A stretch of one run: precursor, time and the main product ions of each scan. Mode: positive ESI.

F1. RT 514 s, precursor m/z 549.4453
(134.9983, 3);
(177.0485, 4);
(215.0544, 4);
(216.9033, 3);
(291.1460, 3);
(291.1833, 6);
(293.1539, 4);
(293.2068, 29);
(294.2113, 4);
(295.2203, 25);
(296.2166, 5);
(362.9082, 3);
(483.3745, 4);
(507.1972, 3);
(507.2663, 11);
(508.2785, 5);
(509.2692, 8);
(509.3617, 3);
(510.2784, 4);
(511.2412, 4);
(511.3726, 10);
(515.3734, 3);
(546.3600, 4);
(547.2402, 4);
(547.4265, 31);
(549.4455, 100)

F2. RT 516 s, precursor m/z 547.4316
(145.0322, 5);
(146.0344, 4);
(164.9209, 3);
(177.0541, 9);
(184.8878, 5);
(188.9563, 3);
(206.8876, 4);
(226.8771, 7);
(291.1586, 3);
(291.1930, 11);
(293.2047, 31);
(294.2132, 13);
(295.2155, 9);
(296.2229, 4);
(337.0706, 4);
(399.2840, 3);
(415.3078, 3);
(481.3565, 3);
(483.3739, 4);
(507.2682, 10);
(507.3679, 3);
(508.2400, 4);
(509.3236, 3);
(545.3493, 6);
(545.3989, 10);
(545.4406, 9);
(545.5480, 3);
(547.4323, 100)

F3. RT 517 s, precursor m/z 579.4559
(140.0273, 2);
(140.0737, 4);
(174.9530, 2);
(205.0795, 2);
(216.9255, 3);
(247.0642, 2);
(265.1800, 2);
(275.2109, 2);
(310.1911, 2);
(311.2201, 37);
(312.2241, 5);
(321.1322, 2);
(321.2074, 9);
(322.2054, 3);
(323.2216, 2);
(339.1477, 3);
(419.3427, 3);
(436.3052, 2);
(455.3451, 2);
(457.8109, 2);
(464.3151, 2);
(509.3465, 4);
(538.4161, 2);
(576.4384, 3);
(577.2999, 4);
(577.3627, 5);
(577.4341, 20);
(579.4573, 100)

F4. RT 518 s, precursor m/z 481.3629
(137.0583, 5);
(153.0566, 5);
(195.1022, 6);
(216.9224, 7);
(233.1253, 5);
(235.2046, 5);
(283.2629, 6);
(416.3257, 5);
(437.3253, 5);
(441.2970, 8);
(443.2882, 7);
(448.4456, 6);
(478.3632, 5);
(479.2960, 5);
(479.3507, 10);
(481.3646, 100)

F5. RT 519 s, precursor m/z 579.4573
(100.1115, 5);
(142.9356, 7);
(151.1524, 5);
(174.9715, 4);
(184.8880, 6);
(200.9554, 7);
(211.0978, 7);
(305.1998, 6);
(311.1753, 7);
(311.2176, 24);
(312.2280, 9);
(321.2030, 10);
(399.2507, 4);
(457.2664, 4);
(465.3616, 5);
(491.3325, 4);
(576.2984, 5);
(576.4039, 5);
(576.4683, 13);
(577.4313, 53);
(579.4557, 100)

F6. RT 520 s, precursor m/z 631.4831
(156.9589, 2);
(158.9520, 7);
(184.8959, 3);
(200.9468, 3);
(209.0819, 3);
(226.9507, 11);
(253.0549, 2);
(275.2201, 2);
(291.1280, 2);
(327.2297, 2);
(335.2514, 4);
(337.1870, 2);
(349.2342, 3);
(351.2418, 3);
(362.8472, 5);
(365.2265, 5);
(563.3815, 2);
(597.4348, 3);
(628.4448, 2);
(628.5895, 2);
(629.3749, 3);
(629.4760, 17);
(631.4807, 100)

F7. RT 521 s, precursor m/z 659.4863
(158.9646, 6);
(159.1017, 4);
(190.0931, 3);
(200.9238, 4);
(207.1479, 3);
(225.0659, 4);
(232.1814, 4);
(249.9064, 3);
(252.8786, 4);
(253.8751, 4);
(293.2047, 3);
(340.2781, 3);
(361.2395, 5);
(375.2301, 3);
(455.3346, 6);
(517.3970, 4);
(590.4175, 4);
(591.4153, 5);
(639.5013, 4);
(656.4438, 3);
(656.4710, 5);
(657.4711, 30);
(659.4869, 100)

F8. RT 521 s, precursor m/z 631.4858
(105.0755, 4);
(158.9584, 8);
(169.1025, 3);
(174.9506, 4);
(190.9085, 3);
(202.9613, 3);
(209.1139, 4);
(216.9210, 4);
(226.9501, 16);
(258.0115, 3);
(294.8639, 3);
(303.2134, 3);
(319.2272, 4);
(337.1829, 3);
(337.2356, 8);
(347.1682, 3);
(349.2275, 6);
(351.2086, 3);
(359.1384, 3);
(365.2213, 4);
(377.2787, 4);
(421.3409, 3);
(429.3382, 6);
(459.3375, 4);
(628.4357, 7);
(629.3285, 4);
(629.4701, 26);
(631.4898, 100)

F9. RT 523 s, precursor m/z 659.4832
(140.9562, 5);
(158.9581, 5);
(184.8832, 8);
(200.9565, 5);
(252.8752, 6);
(329.2189, 5);
(365.2291, 15);
(379.2052, 7);
(379.2379, 9);
(455.3349, 7);
(481.3574, 6);
(656.5234, 5);
(656.5892, 7);
(657.3066, 5);
(657.4745, 33);
(659.4822, 100)

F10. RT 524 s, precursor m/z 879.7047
(419.3449, 19);
(420.3485, 5);
(421.3297, 9);
(481.3609, 100);
(482.3649, 36);
(483.3635, 5)

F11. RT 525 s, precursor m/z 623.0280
(158.9653, 11);
(226.9499, 18);
(264.2662, 8);
(265.9399, 8);
(289.9426, 12);
(291.9366, 10);
(329.9623, 9);
(331.9116, 11);
(331.9473, 19);
(333.9476, 17);
(393.9662, 40);
(395.9748, 10);
(413.9427, 13);
(413.9796, 18);
(415.9754, 25);
(455.9785, 17);
(475.9787, 37);
(477.9109, 9);
(477.9899, 57);
(539.9214, 14);
(540.0046, 98);
(541.0148, 24);
(558.0138, 46);
(559.0338, 12);
(620.4843, 11);
(621.4412, 18);
(621.5020, 10);
(623.0318, 100)

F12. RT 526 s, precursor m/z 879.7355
(419.3474, 14);
(420.3512, 5);
(421.3353, 5);
(481.3630, 100);
(482.3674, 34);
(483.3706, 8)

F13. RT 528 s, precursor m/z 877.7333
(419.3493, 48);
(420.3504, 9);
(421.3537, 5);
(481.3640, 100);
(482.3645, 30);
(483.3698, 5);
(485.3601, 4)

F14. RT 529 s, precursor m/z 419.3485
(145.0997, 4);
(161.1355, 3);
(216.9237, 3);
(221.0528, 8);
(321.1491, 3);
(387.3337, 3);
(417.3327, 4);
(419.3494, 100)

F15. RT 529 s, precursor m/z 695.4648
(659.4866, 100);
(660.4908, 45);
(661.4940, 11);
(695.4632, 10)

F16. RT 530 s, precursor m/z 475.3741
(135.0021, 4);
(147.1178, 4);
(191.1649, 4);
(200.9482, 7);
(219.0692, 4);
(219.1346, 18);
(221.1096, 7);
(221.1568, 4);
(439.3500, 7);
(472.3614, 3);
(472.4795, 6);
(473.3565, 3);
(473.3901, 6);
(473.4891, 6);
(475.3794, 100)

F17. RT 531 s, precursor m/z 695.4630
(216.9187, 5);
(226.9536, 5);
(365.2268, 4);
(495.3824, 3);
(659.3256, 4);
(659.4853, 100);
(660.3632, 3);
(660.4846, 42);
(661.4927, 8);
(693.5117, 4);
(695.4539, 11)

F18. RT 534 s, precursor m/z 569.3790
(158.9482, 2);
(158.9663, 3);
(226.9539, 6);
(283.2703, 1);
(284.3028, 3);
(287.1601, 1);
(289.1860, 2);
(289.2062, 2);
(311.3020, 1);
(312.3217, 3);
(317.1647, 2);
(328.3172, 2);
(371.2151, 1);
(435.3378, 1);
(445.3716, 2);
(446.1763, 1);
(470.3625, 1);
(499.3695, 2);
(567.3538, 2);
(567.4005, 3);
(569.3798, 100)

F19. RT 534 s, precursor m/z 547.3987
(145.0271, 35);
(149.0595, 4);
(177.0542, 100);
(178.0555, 12);
(289.1750, 4);
(545.4111, 7);
(547.4027, 6)

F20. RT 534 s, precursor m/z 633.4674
(158.9632, 10);
(160.9721, 5);
(200.9547, 5);
(213.0992, 4);
(226.8845, 5);
(226.9514, 28);
(249.1469, 5);
(250.1496, 8);
(298.2130, 4);
(338.2367, 6);
(340.1929, 6);
(349.1856, 5);
(349.2359, 13);
(363.2500, 5);
(365.1667, 5);
(365.2260, 7);
(377.2234, 8);
(429.3279, 6);
(495.3225, 5);
(495.3860, 17);
(496.3554, 8);
(569.3790, 27);
(591.3483, 9);
(630.4686, 5);
(630.5117, 5);
(631.3391, 6);
(631.4933, 77);
(633.4661, 100)

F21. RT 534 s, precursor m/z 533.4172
(158.9603, 8);
(192.9218, 5);
(200.9484, 10);
(225.1085, 4);
(226.9360, 6);
(249.1326, 5);
(263.2332, 3);
(265.1731, 3);
(277.1777, 7);
(321.1905, 4);
(493.3578, 3);
(493.3818, 3);
(495.3105, 15);
(495.3810, 100);
(496.3787, 15);
(498.3819, 3);
(513.3868, 4);
(530.4977, 3);
(531.3818, 9);
(531.4329, 18);
(533.4204, 41)

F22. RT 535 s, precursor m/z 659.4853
(365.2241, 1);
(591.3652, 2);
(592.3597, 1);
(657.4807, 1);
(659.4847, 100)

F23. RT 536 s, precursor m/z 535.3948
(249.1163, 3);
(495.3809, 100);
(496.3112, 9);
(496.3893, 33);
(497.3719, 4);
(532.4620, 8);
(533.3295, 4);
(533.4183, 13);
(533.4753, 6);
(535.3961, 20)

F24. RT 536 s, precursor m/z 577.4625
(101.0540, 7);
(135.0032, 9);
(166.9990, 5);
(212.1034, 6);
(214.1663, 5);
(226.9582, 7);
(239.0703, 6);
(244.9783, 7);
(250.1328, 6);
(293.2004, 5);
(295.2184, 6);
(299.1713, 6);
(319.1701, 13);
(319.2206, 5);
(320.2335, 5);
(321.1996, 15);
(321.2245, 19);
(322.1920, 7);
(322.2275, 8);
(323.1927, 6);
(323.2527, 9);
(373.1385, 4);
(405.2856, 4);
(481.3595, 5);
(574.4585, 9);
(575.3020, 5);
(575.4531, 54);
(577.4681, 100)

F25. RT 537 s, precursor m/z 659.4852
(184.8935, 1);
(200.9511, 1);
(216.9239, 1);
(226.9473, 1);
(252.8741, 1);
(263.1700, 1);
(277.1187, 1);
(317.2118, 1);
(349.2385, 1);
(365.1686, 1);
(365.2271, 8);
(366.2317, 1);
(385.2904, 1);
(541.3892, 1);
(559.3309, 1);
(576.3322, 1);
(577.3430, 1);
(591.3080, 2);
(591.3676, 4);
(591.4738, 1);
(592.3638, 1);
(593.3649, 1);
(593.4133, 1);
(600.4713, 1);
(656.4932, 1);
(657.4681, 5);
(657.5548, 1);
(659.4861, 100)

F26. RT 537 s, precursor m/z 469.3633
(109.1027, 5);
(467.3741, 9);
(467.4053, 7);
(469.3631, 100)

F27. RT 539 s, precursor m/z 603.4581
(134.9990, 8);
(158.9563, 5);
(180.0941, 6);
(200.9496, 6);
(206.8618, 5);
(223.0130, 6);
(249.1496, 6);
(270.9693, 5);
(291.2068, 5);
(293.2027, 5);
(301.1898, 5);
(307.1904, 11);
(309.2061, 14);
(333.2392, 7);
(335.2185, 7);
(336.2281, 6);
(336.3258, 5);
(347.1880, 8);
(347.2288, 6);
(349.2006, 7);
(349.2347, 19);
(385.3075, 5);
(565.3928, 5);
(600.3953, 6);
(600.5632, 5);
(601.3925, 16);
(601.4778, 23);
(603.4510, 100)

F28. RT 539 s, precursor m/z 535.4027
(105.0706, 6);
(135.0028, 17);
(153.0885, 8);
(155.0358, 6);
(181.1220, 6);
(184.8852, 8);
(192.9036, 11);
(200.9502, 8);
(225.1107, 9);
(323.1863, 6);
(445.3996, 8);
(464.2689, 6);
(493.3342, 7);
(493.3666, 9);
(495.3214, 21);
(495.3744, 100);
(496.2723, 5);
(496.3916, 39);
(502.2536, 6);
(533.4210, 37)

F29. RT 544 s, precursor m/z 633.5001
(154.0500, 6);
(158.9608, 31);
(184.8885, 6);
(209.1101, 6);
(226.8802, 6);
(226.9505, 75);
(239.1823, 6);
(251.1125, 6);
(267.1504, 6);
(294.8724, 6);
(295.1860, 6);
(295.2112, 6);
(305.2324, 6);
(339.2530, 6);
(349.2286, 12);
(350.2509, 6);
(365.2326, 6);
(375.1968, 6);
(379.2586, 9);
(430.9238, 6);
(495.3730, 6);
(563.4750, 6);
(595.4589, 6);
(602.3762, 6);
(630.4742, 15);
(631.1792, 8);
(631.4714, 53);
(633.4930, 100)

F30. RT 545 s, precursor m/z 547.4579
(135.0048, 4);
(158.9545, 4);
(161.0845, 4);
(184.8821, 8);
(197.0772, 6);
(216.9042, 4);
(226.9456, 4);
(289.2098, 52);
(290.2053, 9);
(290.2324, 5);
(291.1147, 4);
(291.1561, 10);
(291.2309, 46);
(292.1628, 4);
(292.2366, 9);
(293.2065, 6);
(293.2528, 3);
(505.3888, 5);
(509.3777, 5);
(511.4086, 5);
(514.3892, 4);
(545.4371, 38);
(547.4652, 100)

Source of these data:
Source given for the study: animalia
Mass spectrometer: maXis
Preparation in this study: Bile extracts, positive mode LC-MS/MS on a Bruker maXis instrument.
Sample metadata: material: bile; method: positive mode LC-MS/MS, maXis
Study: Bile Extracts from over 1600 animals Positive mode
